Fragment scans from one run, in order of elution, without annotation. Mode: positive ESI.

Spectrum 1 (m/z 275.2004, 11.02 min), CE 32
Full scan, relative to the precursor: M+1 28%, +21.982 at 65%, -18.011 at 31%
strong (>30%): 275.203
medium (5-30%): 119.086 147.117 105.070 133.101 159.118 145.101 91.055 81.070 161.133 131.086 95.086 257.154 93.070

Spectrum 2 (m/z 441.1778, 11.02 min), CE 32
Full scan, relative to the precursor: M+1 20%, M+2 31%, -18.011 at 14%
strong (>30%): 423.200 421.152 391.142
medium (5-30%): 351.110 189.006 265.075 389.125 174.990 170.996 405.208 185.013 337.131 409.169 395.738

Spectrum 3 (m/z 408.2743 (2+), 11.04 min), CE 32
strong (>30%): 390.239 390.141 102.053 389.120
medium (5-30%): 372.134 340.248 125.096

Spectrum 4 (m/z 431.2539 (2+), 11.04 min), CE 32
strong (>30%): 395.236 404.238 413.256 110.071 422.275 395.735
medium (5-30%): 114.103 399.218 404.747 381.237 372.230 413.759 81.070 156.076

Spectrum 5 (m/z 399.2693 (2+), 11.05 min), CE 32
strong (>30%): 349.253 363.245 84.081 379.184 340.245 299.201 372.259 463.321 81.070 358.256 95.085 390.264
medium (5-30%): 363.755 340.749

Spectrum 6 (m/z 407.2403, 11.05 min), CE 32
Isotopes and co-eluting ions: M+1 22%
strong (>30%): 407.240
weak (<5%): 389.142 389.238 371.133 222.746

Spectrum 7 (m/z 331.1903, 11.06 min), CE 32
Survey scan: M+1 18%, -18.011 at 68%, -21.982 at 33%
strong (>30%): 313.180 331.194 295.170 299.202
medium (5-30%): 171.081 237.127 229.123 159.081 211.111 143.086 277.160 157.101 131.085 129.069

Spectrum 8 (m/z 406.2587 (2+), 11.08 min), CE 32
strong (>30%): 370.237 361.232 84.081 370.739 379.243
medium (5-30%): 86.097 348.244 339.238 81.070 361.732 95.085 379.743 374.186 352.223

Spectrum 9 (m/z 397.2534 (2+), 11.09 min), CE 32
strong (>30%): 370.238 379.174 312.135 84.081 361.236 365.164 370.742
medium (5-30%): 339.233 86.096 81.070 348.238 383.168 95.085 312.209

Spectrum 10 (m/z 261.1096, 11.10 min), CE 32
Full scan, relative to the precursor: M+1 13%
strong (>30%): 261.109
weak (<5%): 135.012

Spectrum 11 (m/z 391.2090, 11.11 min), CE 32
strong (>30%): 391.204 373.168
medium (5-30%): 149.024 355.158
weak (<5%): 341.259 185.014 189.005 350.255 329.142

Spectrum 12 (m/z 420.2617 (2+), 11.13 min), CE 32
strong (>30%): 384.241 353.240 362.246 114.103 375.237 393.246 384.742 70.065
medium (5-30%): 375.735 175.119 353.744 393.750 112.088 81.070

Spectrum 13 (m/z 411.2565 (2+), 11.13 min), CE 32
strong (>30%): 384.241 393.244 375.235 114.103 353.240 362.246 384.742 70.065 175.119
medium (5-30%): 375.735 393.748 353.741 362.743 365.160

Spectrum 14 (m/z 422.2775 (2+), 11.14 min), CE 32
strong (>30%): 404.266 390.167 114.102 395.264 408.174 301.218
medium (5-30%): 404.773 413.279 386.255 81.070 70.065 445.314 385.749 413.771

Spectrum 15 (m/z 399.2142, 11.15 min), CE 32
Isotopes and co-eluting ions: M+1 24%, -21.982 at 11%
strong (>30%): 399.214
weak (<5%): 381.199 84.080 348.747

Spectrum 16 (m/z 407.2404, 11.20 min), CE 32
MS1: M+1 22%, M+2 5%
strong (>30%): 407.241
weak (<5%): 389.240 375.213 389.131 84.081 348.246

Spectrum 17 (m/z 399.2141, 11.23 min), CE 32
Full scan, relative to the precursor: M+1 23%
strong (>30%): 399.214
weak (<5%): 381.204

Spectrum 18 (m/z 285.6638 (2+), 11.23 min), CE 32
strong (>30%): 85.028 392.279 162.022 162.112 116.016 147.589 154.597 144.011
medium (5-30%): 168.612 81.070 60.081 144.102 161.604 256.153

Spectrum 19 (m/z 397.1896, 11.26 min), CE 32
strong (>30%): 365.164 397.193 347.153 383.174
medium (5-30%): 329.142 379.176 295.115 215.058
weak (<5%): 277.111 239.058

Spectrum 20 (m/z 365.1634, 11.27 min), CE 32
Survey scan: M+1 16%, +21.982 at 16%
strong (>30%): 365.164 347.152
medium (5-30%): 329.143 295.113 215.059 239.060 213.044 277.107 315.194 277.151
weak (<5%): 257.067 275.130 195.032 197.049

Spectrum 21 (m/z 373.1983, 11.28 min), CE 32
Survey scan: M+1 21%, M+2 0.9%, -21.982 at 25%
strong (>30%): 373.198
weak (<5%): 355.185

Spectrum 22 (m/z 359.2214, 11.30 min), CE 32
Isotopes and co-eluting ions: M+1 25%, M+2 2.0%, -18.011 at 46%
strong (>30%): 341.212 359.217 323.201
medium (5-30%): 135.082 93.070 81.070 131.085 201.129 133.065 159.117 105.070 119.086 225.126 121.065

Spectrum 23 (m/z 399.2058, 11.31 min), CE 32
strong (>30%): 305.142 367.180 385.189 331.158 381.203 323.154 349.168
medium (5-30%): 287.133 313.147

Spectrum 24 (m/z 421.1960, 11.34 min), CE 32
strong (>30%): 403.183
medium (5-30%): 389.162 381.205 257.118 385.203 157.022 371.143 93.069
weak (<5%): 375.267 103.983 81.069 114.102

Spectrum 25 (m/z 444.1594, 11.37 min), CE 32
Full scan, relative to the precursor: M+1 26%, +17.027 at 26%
strong (>30%): 426.198
medium (5-30%): 425.713 317.131 416.707 398.200 407.702 123.045 412.135 417.207 434.717 316.126
weak (<5%): 408.203 107.049 55.935

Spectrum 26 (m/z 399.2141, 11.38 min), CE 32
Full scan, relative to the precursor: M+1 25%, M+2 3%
strong (>30%): 399.214
weak (<5%): 381.200

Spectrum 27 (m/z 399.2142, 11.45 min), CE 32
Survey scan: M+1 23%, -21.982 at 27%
strong (>30%): 399.214
weak (<5%): 381.203

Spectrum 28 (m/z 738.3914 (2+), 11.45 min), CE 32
strong (>30%): 716.399 716.886
medium (5-30%): 129.102 302.150 191.118 738.396 146.097 120.081 274.156 234.108 186.124 147.077
weak (<5%): 130.050 419.225

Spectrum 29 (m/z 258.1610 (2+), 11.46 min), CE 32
strong (>30%): 85.029 148.597 88.039 169.620 155.605 162.612 81.070 428.285
medium (5-30%): 69.070 60.081 95.086 158.583 272.186 162.113

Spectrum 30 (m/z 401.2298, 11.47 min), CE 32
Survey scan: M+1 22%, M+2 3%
strong (>30%): 401.230
weak (<5%): 383.220

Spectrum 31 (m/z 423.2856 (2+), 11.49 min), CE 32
strong (>30%): 114.102 405.268 414.282 449.350 391.172 299.198 405.769 396.262
medium (5-30%): 390.297 431.327 421.210 369.206 413.772 409.180

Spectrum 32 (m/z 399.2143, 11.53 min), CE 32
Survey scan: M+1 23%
strong (>30%): 399.214
weak (<5%): 381.203

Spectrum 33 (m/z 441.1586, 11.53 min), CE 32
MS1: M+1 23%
strong (>30%): 441.158 397.169
medium (5-30%): 415.179 379.158 423.145
weak (<5%): 56.965 361.147

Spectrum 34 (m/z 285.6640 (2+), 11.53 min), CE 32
strong (>30%): 130.087 162.113 285.664 289.121 234.150 98.060 76.040
medium (5-30%): 231.135 145.066 144.102 85.028 95.085 55.055 81.070

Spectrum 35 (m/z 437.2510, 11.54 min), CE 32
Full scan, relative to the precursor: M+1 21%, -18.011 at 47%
strong (>30%): 391.185 337.221 291.213 290.214
medium (5-30%): 336.219 391.295 373.172 84.081 405.122 323.105 69.071

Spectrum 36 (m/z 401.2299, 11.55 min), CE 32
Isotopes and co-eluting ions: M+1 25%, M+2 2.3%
strong (>30%): 401.230
weak (<5%): 383.222

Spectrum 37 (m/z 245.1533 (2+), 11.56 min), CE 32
strong (>30%): 245.153 183.912 368.281 85.029 217.954
medium (5-30%): 312.218 105.000 218.868 213.958 113.035 199.944 86.990 105.070 227.142

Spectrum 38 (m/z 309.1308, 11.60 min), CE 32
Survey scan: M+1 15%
strong (>30%): 309.131
weak (<5%): 208.883 262.895 218.870 190.874

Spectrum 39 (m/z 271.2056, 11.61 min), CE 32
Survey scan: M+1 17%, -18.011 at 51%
strong (>30%): 271.210 253.196 213.164
medium (5-30%): 159.117 197.132 145.101 171.117 157.101 81.070 133.101 147.117 225.165 131.086 211.148

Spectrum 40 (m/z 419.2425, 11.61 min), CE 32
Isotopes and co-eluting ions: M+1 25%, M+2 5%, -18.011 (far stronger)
strong (>30%): 419.247 369.207 341.211
medium (5-30%): 401.232 323.201 387.231 387.129 313.216 351.194 359.221 383.218 69.045 185.097
weak (<5%): 283.172

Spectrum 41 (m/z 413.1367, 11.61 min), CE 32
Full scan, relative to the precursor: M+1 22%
strong (>30%): 142.939

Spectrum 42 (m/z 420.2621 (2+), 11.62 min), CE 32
strong (>30%): 389.161 402.258 370.209 342.215 371.254 362.246 371.151 324.205
medium (5-30%): 380.257 114.103 388.124 371.755 81.070 389.260

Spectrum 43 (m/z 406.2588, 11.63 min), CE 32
strong (>30%): 406.256 370.212
medium (5-30%): 388.228 352.201 342.216 324.204 228.142 360.227
weak (<5%): 272.169 388.125 328.162 200.110 69.070 160.077

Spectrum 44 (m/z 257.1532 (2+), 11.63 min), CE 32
strong (>30%): 85.029 162.112 147.589 154.597 168.612 88.039 161.605 81.070 95.085
medium (5-30%): 257.156 69.070 60.081 426.268 55.055

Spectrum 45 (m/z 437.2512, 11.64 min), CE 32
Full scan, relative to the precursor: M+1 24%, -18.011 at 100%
strong (>30%): 437.249
weak (<5%): 405.119 289.049 419.229 391.177 361.103 288.048 279.127 387.128 208.859

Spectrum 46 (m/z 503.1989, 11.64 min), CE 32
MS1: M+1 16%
strong (>30%): 425.130 443.142 407.118 154.932
medium (5-30%): 136.922 327.165 357.207 172.945 186.961 299.201 439.151 405.140 271.210 317.213

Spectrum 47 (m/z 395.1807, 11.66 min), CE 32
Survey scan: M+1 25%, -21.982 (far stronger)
strong (>30%): 377.168
medium (5-30%): 279.099 359.155 172.048 319.125 297.108 116.992
weak (<5%): 345.237

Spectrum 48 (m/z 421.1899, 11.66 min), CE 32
strong (>30%): 389.163
medium (5-30%): 371.153 407.175
weak (<5%): 301.151

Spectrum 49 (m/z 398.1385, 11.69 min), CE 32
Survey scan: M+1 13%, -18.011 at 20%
strong (>30%): 366.113 55.934 84.080 334.081 338.130 380.177 320.123 72.936
medium (5-30%): 91.053 81.069 213.126 105.067

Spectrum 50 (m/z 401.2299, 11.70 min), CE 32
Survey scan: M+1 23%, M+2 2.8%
strong (>30%): 401.230
weak (<5%): 383.218

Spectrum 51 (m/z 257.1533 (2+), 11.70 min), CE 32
strong (>30%): 242.929 145.066 227.452 143.086 159.081 84.960 239.144
medium (5-30%): 224.918 129.070 197.133 85.028 162.114 131.086 221.131

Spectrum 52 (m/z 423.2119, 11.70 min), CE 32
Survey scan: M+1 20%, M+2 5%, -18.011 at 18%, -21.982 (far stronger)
strong (>30%): 423.211
medium (5-30%): 405.201 391.178
weak (<5%): 409.191 383.218 373.170 341.212 116.993 299.121

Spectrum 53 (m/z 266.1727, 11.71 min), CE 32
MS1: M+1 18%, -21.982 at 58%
strong (>30%): 266.173
weak (<5%): 237.911

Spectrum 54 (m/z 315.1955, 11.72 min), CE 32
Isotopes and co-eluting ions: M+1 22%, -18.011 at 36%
strong (>30%): 315.194 297.185
medium (5-30%): 279.174 159.080 301.150 131.086 143.086 157.101 185.095 213.128 199.111 283.141 231.138 145.102

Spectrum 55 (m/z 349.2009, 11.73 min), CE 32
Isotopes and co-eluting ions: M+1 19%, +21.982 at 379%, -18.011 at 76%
strong (>30%): 127.076 349.197 81.070 331.190
medium (5-30%): 205.122 99.081 109.065 313.180 233.117 187.112 85.065 231.101
weak (<5%): 67.054 295.169

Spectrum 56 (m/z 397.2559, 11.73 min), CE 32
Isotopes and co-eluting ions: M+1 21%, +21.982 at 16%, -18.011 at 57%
strong (>30%): 397.252
weak (<5%): 379.177 323.220 84.080 162.840 90.036

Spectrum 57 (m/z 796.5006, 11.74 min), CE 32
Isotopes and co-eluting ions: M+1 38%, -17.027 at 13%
strong (>30%): 446.290
medium (5-30%): 796.499 778.487

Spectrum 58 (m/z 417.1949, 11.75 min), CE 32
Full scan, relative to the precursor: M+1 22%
strong (>30%): 417.201 399.186
medium (5-30%): 275.097 293.108
weak (<5%): 381.173 319.122 385.199 301.109 357.201 211.063 355.151 231.095 373.163 225.080

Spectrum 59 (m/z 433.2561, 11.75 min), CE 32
strong (>30%): 433.261 415.152
medium (5-30%): 397.142 291.069 309.075 401.223
weak (<5%): 373.162

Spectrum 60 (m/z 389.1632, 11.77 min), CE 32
strong (>30%): 357.202 371.150
medium (5-30%): 319.125 84.081 301.115 291.093 371.246 159.816

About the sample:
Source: Homo sapiens
MS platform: Thermo Q Exactive HF-X Orbitrap
Birth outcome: Not-live birth
Material: seminal plasma
Clinical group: low semen quality
This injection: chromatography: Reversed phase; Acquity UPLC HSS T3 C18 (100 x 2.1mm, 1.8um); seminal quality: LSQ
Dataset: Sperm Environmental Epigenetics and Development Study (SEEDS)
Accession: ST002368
